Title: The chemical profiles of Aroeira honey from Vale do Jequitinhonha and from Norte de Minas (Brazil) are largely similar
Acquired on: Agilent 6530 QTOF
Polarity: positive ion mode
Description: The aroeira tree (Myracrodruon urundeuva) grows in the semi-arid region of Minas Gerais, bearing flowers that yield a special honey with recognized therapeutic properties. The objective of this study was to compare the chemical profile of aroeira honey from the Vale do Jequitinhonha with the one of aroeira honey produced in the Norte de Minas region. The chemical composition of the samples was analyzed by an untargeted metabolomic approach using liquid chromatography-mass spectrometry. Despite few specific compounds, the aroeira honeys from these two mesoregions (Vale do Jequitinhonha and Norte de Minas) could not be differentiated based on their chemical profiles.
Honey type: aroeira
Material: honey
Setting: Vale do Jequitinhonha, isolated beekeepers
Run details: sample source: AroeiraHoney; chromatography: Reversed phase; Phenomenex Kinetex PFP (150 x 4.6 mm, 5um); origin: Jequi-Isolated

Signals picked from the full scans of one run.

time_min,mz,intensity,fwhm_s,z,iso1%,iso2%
10.80,425.211,1.0e3,12,-,-,-
10.80,211.032,1.0e3,3,-,-,-
10.80,241.944,2.5e3,103,-,-,-
10.80,150.091,2.5e3,4,-,-,-
10.80,137.096,1.4e3,14,-,-,-
10.80,285.125,1.2e3,11,-,-,-
10.81,261.126,2.5e3,11,-,-,-
10.81,341.266,1.3e3,10,-,-,-
10.81,353.149,1.1e3,5,-,-,-
10.81,109.029,1.0e3,13,-,-,-
10.81,121.085,9.9e2,4,-,-,-
10.82,943.993,2.0e3,11,-,-,-
10.82,121.101,1.3e3,5,-,-,-
10.82,365.110,1.2e3,8,-,-,-
10.82,425.168,1.1e3,5,-,-,-
10.82,172.113,1.0e3,5,-,-,-
10.82,177.127,9.6e2,5,-,-,-
10.83,136.112,2.0e3,13,-,-,-
10.83,150.126,1.9e3,4,-,-,-
10.83,110.072,1.0e3,6,-,-,-
10.83,153.138,9.6e2,36,-,-,-
10.84,245.114,2.9e3,5,1,25,-
10.84,205.123,2.4e3,4,-,-,-
10.84,352.213,1.4e3,5,-,-,-
10.84,307.083,1.2e3,3,-,-,-
10.84,338.343,1.2e3,11,-,-,-
10.84,135.118,1.1e3,7,-,-,-
10.85,244.942,1.9e3,28,-,-,-
10.85,234.149,1.8e3,5,-,-,-
10.85,217.104,1.5e3,6,-,-,-
10.85,348.086,1.3e3,30,-,-,-
10.85,265.025,1.1e3,8,-,-,-
10.85,363.116,1.1e3,9,-,-,-
10.85,125.096,9.5e2,18,-,-,-
10.85,271.208,9.5e2,7,-,-,-
10.86,278.082,1.8e3,4,-,-,-
10.86,400.217,1.4e3,5,-,-,-
10.86,144.102,1.0e3,20,-,-,-
10.86,271.115,2.4e3,9,-,-,-
10.87,137.964,1.3e3,6,-,-,-
10.87,339.138,1.0e3,7,-,-,-
10.88,267.114,2.1e3,24,-,-,-
10.88,301.195,1.6e3,6,-,-,-
10.88,127.073,1.5e3,4,-,-,-
10.88,261.045,1.5e3,9,-,-,-
10.88,309.124,1.2e3,11,-,-,-
10.88,105.034,1.2e3,49,-,-,-
10.88,372.214,1.1e3,4,-,-,-
10.88,443.801,9.3e2,33,-,-,-
10.89,365.116,2.4e3,4,-,-,-
10.89,439.187,2.1e3,5,-,-,-
10.89,116.976,1.7e3,6,-,-,-
10.89,308.092,1.1e3,3,-,-,-
10.89,139.112,1.0e3,5,-,-,-
10.89,153.135,9.8e2,5,-,-,-
10.90,175.006,2.3e3,5,-,-,-
10.90,363.112,1.2e3,12,-,-,-
10.90,345.154,1.1e3,4,-,-,-
10.90,244.124,1.0e3,3,-,-,-
10.91,253.105,1.8e3,7,-,-,-
10.91,265.105,1.3e3,4,-,-,-
10.91,372.219,1.1e3,6,-,-,-
10.91,243.941,1.1e3,24,-,-,-
10.91,223.064,1.1e3,31,-,-,-
10.91,150.121,1.8e3,5,-,-,-
10.91,150.111,1.6e3,3,-,-,-
10.91,122.130,1.4e3,4,-,-,-
10.91,279.158,1.2e3,21,-,-,-
10.91,241.106,1.2e3,6,-,-,-
10.92,145.074,1.8e3,3,-,-,-
10.92,305.155,1.3e3,10,-,-,-
10.92,427.100,1.1e3,14,-,-,-
10.92,162.112,1.1e3,16,-,-,-
10.92,399.145,1.0e3,8,-,-,-
10.92,172.112,9.3e2,4,-,-,-
10.93,318.165,2.4e3,5,-,-,-
10.93,271.116,1.4e3,12,-,-,-
10.93,504.300,1.2e3,4,-,-,-
10.93,200.060,9.7e2,3,-,-,-
10.93,122.055,9.6e2,17,-,-,-
10.94,293.129,3.0e3,5,-,-,-
10.94,347.203,2.6e3,13,-,-,-
10.94,167.107,2.0e3,3,-,-,-
10.94,244.945,1.6e3,6,-,-,-
10.94,213.042,1.1e3,15,-,-,-
10.94,549.208,9.2e2,5,-,-,-
10.95,282.112,1.9e3,4,-,-,-
10.95,150.127,1.6e3,4,-,-,-
10.95,373.181,1.2e3,4,-,-,-
10.95,363.168,9.8e2,9,-,-,-
10.95,502.192,9.3e2,7,-,-,-
10.96,327.146,1.3e3,5,-,-,-
10.96,294.136,1.0e3,8,-,-,-
10.96,307.065,1.0e3,6,-,-,-
10.96,179.107,1.0e3,8,-,-,-
10.96,326.151,9.8e2,4,-,-,-
10.96,159.083,9.7e2,14,-,-,-
10.96,417.063,9.6e2,3,-,-,-
10.96,239.126,9.5e2,7,-,-,-
10.96,325.104,2.7e3,4,-,-,-
10.96,311.141,1.5e3,6,-,-,-
10.96,344.137,1.2e3,4,-,-,-
10.96,112.953,1.1e3,4,-,-,-
10.96,273.094,1.1e3,6,-,-,-
10.96,360.114,1.1e3,4,-,-,-
10.96,352.098,1.0e3,15,-,-,-
10.96,167.037,9.4e2,10,-,-,-
10.97,365.105,1.9e3,7,-,-,-
10.97,405.171,1.4e3,11,-,-,-
10.97,287.147,1.4e3,5,-,-,-
10.97,151.113,1.0e3,12,-,-,-
10.97,129.054,9.4e2,6,-,-,-
10.98,453.343,1.4e3,3,-,-,-
10.98,245.114,1.3e3,4,-,-,-
10.98,197.121,1.1e3,5,-,-,-
10.98,153.139,1.1e3,5,-,-,-
10.99,187.086,2.9e3,5,-,-,-
10.99,261.131,2.0e3,27,-,-,-
10.99,382.149,1.5e3,20,-,-,-
10.99,475.326,1.5e3,5,-,-,-
10.99,275.118,1.4e3,4,-,-,-
10.99,256.108,1.1e3,4,-,-,-
11.00,275.113,1.8e3,6,-,-,-
11.00,322.136,1.7e3,5,-,-,-
11.00,371.168,1.3e3,10,-,-,-
11.00,158.061,1.0e3,5,-,-,-
11.00,334.153,9.7e2,10,-,-,-
11.01,133.928,1.4e3,15,-,-,-
11.01,234.151,1.3e3,13,-,-,-
11.01,149.096,1.1e3,11,-,-,-
11.02,321.131,3.3e3,6,-,-,-
11.02,247.131,2.4e3,5,-,-,-
11.02,207.137,1.1e3,5,-,-,-
11.02,151.036,9.6e2,13,-,-,-
11.02,186.148,1.7e3,19,-,-,-
11.02,427.104,1.2e3,5,-,-,-
11.02,144.046,1.2e3,4,-,-,-
11.02,194.117,1.1e3,13,-,-,-
11.03,147.116,1.5e3,2,-,-,-
11.03,123.117,1.4e3,10,-,-,-
11.03,163.120,1.3e3,8,-,-,-
11.03,347.206,1.3e3,4,-,-,-
11.03,149.115,1.2e3,17,-,-,-
11.03,265.022,9.7e2,16,-,-,-
11.04,333.153,2.9e3,3,-,-,-
11.04,281.135,1.2e3,8,-,-,-
11.04,257.100,1.2e3,4,-,-,-
11.04,268.066,1.0e3,7,-,-,-
11.04,327.136,1.0e3,5,-,-,-
11.05,441.802,1.4e3,33,-,-,-
11.05,170.096,9.4e2,4,-,-,-
11.06,309.125,1.3e3,9,-,-,-
11.06,170.996,1.1e3,10,-,-,-
11.06,185.071,1.0e3,5,-,-,-
11.06,121.085,9.8e2,10,-,-,-
11.06,110.071,9.8e2,17,-,-,-
11.06,361.152,9.2e2,3,-,-,-
11.07,344.149,2.0e3,9,-,-,-
11.07,144.044,1.7e3,10,-,-,-
11.07,301.191,1.3e3,4,-,-,-
11.07,308.089,1.3e3,16,-,-,-
11.07,122.132,1.3e3,6,-,-,-
11.07,127.073,1.2e3,10,-,-,-
11.07,449.791,1.1e3,39,-,-,-
11.07,261.042,9.9e2,12,-,-,-
11.07,141.960,9.6e2,9,-,-,-
11.07,353.299,9.5e2,3,-,-,-
11.07,114.067,1.1e3,5,-,-,-
11.07,160.077,9.3e2,13,-,-,-
11.08,387.094,2.4e3,4,-,-,-
11.08,365.111,2.3e3,7,-,-,-
11.08,349.186,1.2e3,12,-,-,-
11.08,162.114,1.1e3,7,-,-,-
11.08,371.163,1.0e3,7,-,-,-
11.09,303.123,2.0e3,2,-,-,-
11.09,471.178,1.1e3,9,-,-,-
11.09,370.143,1.1e3,2,-,-,-
11.09,228.065,1.0e3,5,-,-,-
11.10,128.951,1.6e3,17,-,-,-
11.10,146.060,1.5e3,9,-,-,-
11.10,217.105,1.5e3,8,-,-,-
11.10,345.153,1.3e3,9,-,-,-
11.10,127.024,1.2e3,7,-,-,-
11.10,215.129,1.1e3,19,-,-,-
11.10,203.081,9.9e2,6,-,-,-
11.10,246.114,9.5e2,4,-,-,-
11.11,285.130,1.8e3,9,-,-,-
11.11,109.100,1.3e3,5,-,-,-
11.12,367.068,1.9e3,5,-,-,-
11.12,348.122,1.5e3,5,-,-,-
11.12,186.117,1.5e3,8,-,-,-
11.12,152.903,1.0e3,31,-,-,-
11.12,141.092,1.0e3,5,-,-,-
11.12,307.113,1.0e3,4,-,-,-
11.12,137.060,9.9e2,8,-,-,-
11.13,247.086,2.3e3,6,-,-,-
11.13,363.108,1.6e3,6,-,-,-
11.13,305.156,1.5e3,14,-,-,-
11.13,217.050,1.3e3,5,-,-,-
11.13,158.059,1.1e3,9,-,-,-
